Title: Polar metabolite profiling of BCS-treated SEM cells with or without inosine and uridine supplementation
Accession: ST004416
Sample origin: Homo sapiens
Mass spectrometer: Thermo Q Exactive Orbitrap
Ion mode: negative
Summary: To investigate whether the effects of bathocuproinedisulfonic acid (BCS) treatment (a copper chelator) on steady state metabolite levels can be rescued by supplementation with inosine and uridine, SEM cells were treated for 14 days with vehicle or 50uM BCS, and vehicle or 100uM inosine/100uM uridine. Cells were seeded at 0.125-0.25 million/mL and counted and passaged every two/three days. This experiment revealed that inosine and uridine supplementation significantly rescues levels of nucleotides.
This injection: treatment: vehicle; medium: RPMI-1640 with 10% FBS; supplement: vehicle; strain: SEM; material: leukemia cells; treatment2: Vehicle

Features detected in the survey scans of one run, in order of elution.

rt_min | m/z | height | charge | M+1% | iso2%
15.19 | 205.000 | 3.1e4 | - | - | -
15.19 | 187.062 | 2.9e4 | - | - | -
15.19 | 335.902 | 2.2e4 | - | - | -
15.21 | 228.999 | 1.6e5 | - | - | -
15.21 | 533.059 | 4.7e4 | - | - | -
15.21 | 281.249 | 2.7e4 | - | - | -
15.21 | 154.001 | 1.9e4 | - | - | -
15.21 | 241.965 | 1.9e4 | - | - | -
15.23 | 607.938 | 3.5e4 | - | - | -
15.23 | 288.975 | 2.6e4 | - | - | -
15.23 | 136.005 | 2.4e4 | - | - | -
15.25 | 145.016 | 5.0e5 | - | - | -
15.25 | 396.970 | 1.3e5 | - | - | -
15.25 | 170.997 | 2.8e4 | - | - | -
15.25 | 134.917 | 2.7e4 | - | - | -
15.25 | 181.993 | 2.5e4 | - | - | -
15.25 | 180.031 | 2.2e4 | - | - | -
15.25 | 130.052 | 2.1e4 | - | - | -
15.27 | 481.977 | 2.9e4 | - | - | -
15.27 | 136.941 | 2.2e4 | - | - | -
15.27 | 430.864 | 2.1e4 | - | - | -
15.27 | 341.109 | 1.8e4 | - | - | -
15.29 | 268.046 | 4.9e4 | - | - | -
15.29 | 225.005 | 3.7e4 | - | - | -
15.29 | 543.952 | 2.4e4 | - | - | -
15.29 | 115.008 | 2.1e4 | - | - | -
15.29 | 427.957 | 1.9e4 | - | - | -
15.31 | 257.925 | 4.6e4 | - | - | -
15.31 | 250.145 | 2.6e4 | - | - | -
15.33 | 96.960 | 6.2e5 | - | - | -
15.33 | 80.965 | 5.5e5 | - | - | -
15.33 | 112.989 | 2.5e5 | - | - | -
15.33 | 198.955 | 1.5e5 | - | - | -
15.33 | 335.008 | 8.8e4 | - | - | -
15.33 | 268.997 | 3.3e4 | - | - | -
15.33 | 124.005 | 3.1e4 | - | - | -
15.33 | 222.983 | 2.3e4 | - | - | -
15.35 | 298.914 | 7.3e4 | - | - | -
15.35 | 398.967 | 2.5e4 | - | - | -
15.35 | 174.948 | 2.3e4 | - | - | -
15.35 | 85.004 | 2.3e4 | - | - | -
15.35 | 204.031 | 2.0e4 | - | - | -
15.35 | 176.934 | 1.9e4 | - | - | -
15.35 | 211.002 | 1.8e4 | - | - | -
15.37 | 373.078 | 2.1e4 | - | - | -
15.37 | 447.042 | 2.0e4 | - | - | -
15.39 | 365.994 | 4.5e4 | - | - | -
15.39 | 207.012 | 2.3e4 | - | - | -
15.41 | 271.987 | 9.5e4 | - | - | -
15.41 | 138.003 | 6.9e4 | - | - | -
15.41 | 184.992 | 5.0e4 | - | - | -
15.41 | 185.010 | 3.1e4 | - | - | -
15.41 | 125.037 | 2.8e4 | - | - | -
15.41 | 226.182 | 2.8e4 | - | - | -
15.41 | 515.232 | 1.9e4 | - | - | -
15.43 | 237.004 | 1.2e5 | 1 | 15 | -
15.43 | 193.015 | 4.0e4 | - | - | -
15.43 | 280.903 | 3.8e4 | - | - | -
15.43 | 182.994 | 2.8e4 | - | - | -
15.43 | 365.009 | 2.4e4 | - | - | -
15.43 | 287.005 | 2.4e4 | - | - | -
15.43 | 260.929 | 2.0e4 | - | - | -
15.43 | 297.883 | 1.9e4 | - | - | -
15.43 | 449.057 | 1.8e4 | - | - | -
15.43 | 277.144 | 1.8e4 | - | - | -
15.45 | 141.003 | 1.3e5 | - | - | -
15.45 | 220.937 | 5.1e4 | - | - | -
15.45 | 549.933 | 2.6e4 | - | - | -
15.47 | 135.972 | 2.7e4 | - | - | -
15.47 | 261.025 | 2.6e4 | - | - | -
15.47 | 297.917 | 2.4e4 | - | - | -
15.47 | 263.475 | 2.2e4 | - | - | -
15.49 | 80.965 | 5.8e5 | - | - | -
15.49 | 112.989 | 2.7e5 | - | - | -
15.49 | 245.954 | 9.1e4 | - | - | -
15.49 | 201.982 | 2.8e4 | - | - | -
15.49 | 389.047 | 2.6e4 | - | - | -
15.49 | 194.047 | 1.9e4 | - | - | -
15.51 | 444.965 | 1.4e5 | - | - | -
15.51 | 139.016 | 3.2e4 | - | - | -
15.51 | 501.216 | 3.1e4 | - | - | -
15.51 | 178.016 | 2.6e4 | - | - | -
15.51 | 792.939 | 2.3e4 | - | - | -
15.51 | 199.098 | 1.9e4 | - | - | -
15.53 | 444.947 | 3.5e5 | 1 | 22 | 13
15.53 | 277.056 | 2.7e4 | - | - | -
15.53 | 221.082 | 2.2e4 | - | - | -
15.53 | 197.098 | 2.1e4 | - | - | -
15.53 | 235.122 | 2.1e4 | - | - | -
15.53 | 245.030 | 1.8e4 | - | - | -
15.53 | 102.020 | 1.8e4 | - | - | -
15.55 | 145.016 | 4.8e5 | - | - | -
15.55 | 333.010 | 3.9e4 | - | - | -
15.55 | 395.000 | 3.3e4 | - | - | -
15.55 | 175.087 | 3.1e4 | - | - | -
15.55 | 180.031 | 3.0e4 | - | - | -
15.55 | 273.025 | 2.0e4 | - | - | -
15.55 | 395.172 | 1.9e4 | - | - | -
15.57 | 359.026 | 6.6e4 | - | - | -
15.57 | 389.975 | 5.0e4 | - | - | -
